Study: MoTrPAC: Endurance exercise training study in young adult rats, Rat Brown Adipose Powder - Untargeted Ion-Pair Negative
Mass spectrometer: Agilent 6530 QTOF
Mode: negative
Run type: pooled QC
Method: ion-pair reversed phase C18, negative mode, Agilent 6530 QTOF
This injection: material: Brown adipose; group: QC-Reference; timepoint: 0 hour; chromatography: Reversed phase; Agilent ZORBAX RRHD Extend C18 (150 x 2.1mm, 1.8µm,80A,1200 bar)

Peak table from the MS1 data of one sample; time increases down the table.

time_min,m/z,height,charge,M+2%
13.37,891.051,2.6e3,-,-
13.37,764.053,2.3e3,-,-
13.39,605.016,6.1e3,-,-
13.39,737.038,5.4e3,-,-
13.39,609.027,5.1e3,-,-
13.39,563.020,4.9e3,-,-
13.39,803.047,4.2e3,-,-
13.39,525.019,3.8e3,-,-
13.39,463.009,3.3e3,-,-
13.39,666.037,3.1e3,-,-
13.39,477.009,3.1e3,-,-
13.39,855.048,3.1e3,-,-
13.39,624.037,3.0e3,-,-
13.39,706.041,2.7e3,-,-
13.39,867.055,2.7e3,-,-
13.39,445.008,2.6e3,-,-
13.39,758.041,2.3e3,-,-
13.39,750.042,2.1e3,-,-
13.40,549.018,6.1e3,-,-
13.40,643.031,5.9e3,-,-
13.40,649.024,5.6e3,-,-
13.40,709.035,5.6e3,-,-
13.40,735.042,5.3e3,-,-
13.40,635.033,5.1e3,-,-
13.40,557.023,4.8e3,-,-
13.40,535.014,4.6e3,-,-
13.40,603.026,4.3e3,1,-
13.40,475.006,3.8e3,-,-
13.40,507.007,3.7e3,-,-
13.40,827.045,3.4e3,-,-
13.40,481.005,3.2e3,-,-
13.40,634.036,3.2e3,-,-
13.40,678.044,2.6e3,-,-
13.40,479.017,2.4e3,-,-
13.40,887.058,2.4e3,-,-
13.40,556.018,2.3e3,-,-
13.42,683.033,6.7e3,-,-
13.42,597.024,6.7e3,1,-
13.42,585.015,6.2e3,1,-
13.42,723.040,5.3e3,-,-
13.42,612.031,3.9e3,-,-
13.42,656.045,3.5e3,-,-
13.42,513.019,3.5e3,-,-
13.42,672.043,3.4e3,-,-
13.42,469.004,3.4e3,-,-
13.42,600.023,3.1e3,-,-
13.42,686.040,2.9e3,-,-
13.42,881.059,2.6e3,-,-
13.42,885.060,2.6e3,-,-
13.42,580.032,2.6e3,-,-
13.42,435.004,2.5e3,-,-
13.42,538.017,2.4e3,-,-
13.42,897.048,2.2e3,-,-
13.44,581.023,6.0e3,-,-
13.44,647.033,5.9e3,-,-
13.44,589.019,5.6e3,-,-
13.44,705.037,5.3e3,-,-
13.44,458.240,5.3e3,-,-
13.44,607.030,5.0e3,-,-
13.44,793.045,4.9e3,-,-
13.44,703.039,4.6e3,1,-
13.44,835.053,3.5e3,-,-
13.44,869.061,3.4e3,-,-
13.44,449.150,3.2e3,-,-
13.44,620.029,3.2e3,-,-
13.44,596.027,2.9e3,-,-
13.44,439.001,2.8e3,-,-
13.44,750.055,2.3e3,-,-
13.44,398.996,2.0e3,-,-
13.44,911.062,2.0e3,-,-
13.45,633.031,7.3e3,1,-
13.45,659.034,6.5e3,1,-
13.45,523.009,5.6e3,-,-
13.45,617.021,5.4e3,1,-
13.45,753.044,4.6e3,-,-
13.45,684.238,4.5e3,-,-
13.45,805.046,4.1e3,-,-
13.45,539.015,4.0e3,-,-
13.45,829.053,3.9e3,-,-
13.45,521.009,3.9e3,-,-
13.45,837.050,3.8e3,-,-
13.45,854.193,3.5e3,-,-
13.45,831.043,3.4e3,1,-
13.45,644.034,3.4e3,-,-
13.45,851.056,3.3e3,-,-
13.45,442.291,2.7e3,-,-
13.45,529.064,2.7e3,-,-
13.45,562.025,2.4e3,-,-
13.45,574.018,2.4e3,-,-
13.45,905.057,2.3e3,-,-
13.45,901.060,2.1e3,1,-
13.47,587.020,7.4e3,-,-
13.47,651.031,7.1e3,-,-
13.47,555.011,6.7e3,-,-
13.47,665.035,6.6e3,-,-
13.47,657.035,6.2e3,-,-
13.47,599.022,6.1e3,-,-
13.47,751.040,5.4e3,-,-
13.47,731.035,5.2e3,-,-
13.47,791.042,5.1e3,-,-
13.47,555.354,5.1e3,-,-
13.47,559.024,4.8e3,1,-
13.47,533.014,4.7e3,-,-
13.47,769.216,4.4e3,-,-
13.47,767.045,4.3e3,-,-
13.47,809.043,4.2e3,-,-
13.47,841.047,3.8e3,-,-
13.47,843.051,3.7e3,1,87
13.47,642.036,3.5e3,-,-
13.47,831.055,3.4e3,1,-
13.47,674.043,3.3e3,-,-
13.47,698.046,3.1e3,-,-
13.47,461.005,3.0e3,-,-
13.47,770.049,2.8e3,-,-
13.47,857.052,2.7e3,-,-
13.47,939.171,2.7e3,-,-
13.47,433.007,2.7e3,-,-
13.47,1024.147,2.7e3,-,-
13.47,550.018,2.3e3,-,-
13.47,568.020,2.2e3,-,-
13.49,645.029,6.2e3,-,-
13.49,637.028,6.1e3,1,93
13.49,741.040,5.9e3,-,-
13.49,755.043,5.1e3,-,-
13.49,813.049,4.1e3,-,-
13.49,503.010,4.1e3,-,-
13.49,833.050,3.9e3,-,-
13.49,811.049,3.7e3,-,-
13.49,594.028,3.6e3,-,-
13.49,863.052,3.5e3,-,-
13.49,726.040,3.3e3,-,-
13.49,853.053,3.2e3,-,-
13.49,463.002,2.8e3,-,-
13.49,576.029,2.6e3,-,-
13.49,879.062,2.4e3,1,-
13.49,895.066,2.2e3,-,-
13.49,913.058,2.1e3,-,-
13.49,392.988,1.9e3,-,-
13.50,715.039,6.1e3,1,77
13.50,675.034,5.9e3,-,-
13.50,777.042,5.2e3,-,-
13.50,685.041,4.8e3,-,-
13.50,807.047,4.7e3,-,-
13.50,541.018,4.5e3,-,-
13.50,529.012,4.3e3,-,-
13.50,616.037,3.0e3,-,-
13.50,445.002,2.9e3,-,-
13.50,861.056,2.9e3,-,-
13.50,889.059,2.4e3,-,-
13.50,820.052,2.3e3,-,-
13.50,429.001,2.1e3,-,-
13.50,903.059,2.0e3,-,-
13.50,909.056,1.9e3,-,-
13.50,564.031,1.9e3,-,-
13.50,870.064,1.9e3,-,-
13.50,572.021,1.9e3,-,-
13.52,695.031,6.7e3,-,-
13.52,747.040,6.5e3,1,-
13.52,669.030,6.5e3,1,89
13.52,697.037,6.0e3,-,-
13.52,631.025,5.8e3,-,-
13.52,625.025,5.8e3,1,-
13.52,681.028,5.7e3,1,-
13.52,689.036,5.2e3,-,-
13.52,799.049,4.3e3,1,-
13.52,815.048,3.7e3,-,-
13.52,471.010,3.2e3,-,-
13.52,451.002,2.9e3,-,-
13.52,810.051,2.8e3,-,-
13.52,497.011,2.8e3,-,-
13.52,796.049,2.6e3,-,-
13.52,895.051,2.3e3,-,-
13.52,921.066,2.1e3,-,-
13.52,856.057,2.0e3,-,-
13.52,899.065,1.9e3,-,-
13.54,663.029,6.4e3,1,-
13.54,673.035,6.3e3,-,-
13.54,771.044,6.1e3,1,88
13.54,783.052,5.4e3,-,-
13.54,757.041,5.3e3,1,100
13.54,825.049,3.8e3,-,-
13.54,688.040,3.8e3,-,-
13.54,628.037,3.6e3,-,-
13.54,875.059,2.6e3,-,-
13.54,586.014,2.5e3,-,-
13.54,842.052,1.9e3,-,-
13.55,677.033,6.5e3,1,-
13.55,693.035,5.7e3,-,-
13.55,729.042,5.5e3,1,-
13.55,789.044,4.9e3,-,-
13.55,543.013,4.3e3,-,-
13.55,819.049,4.3e3,-,-
13.55,575.018,4.2e3,-,-
13.55,684.040,3.8e3,-,-
13.55,702.043,3.5e3,-,-
13.55,839.052,3.3e3,-,-
13.55,736.050,3.1e3,-,-
13.55,610.028,3.0e3,-,-
13.55,700.039,3.0e3,-,-
13.55,606.026,2.8e3,-,-
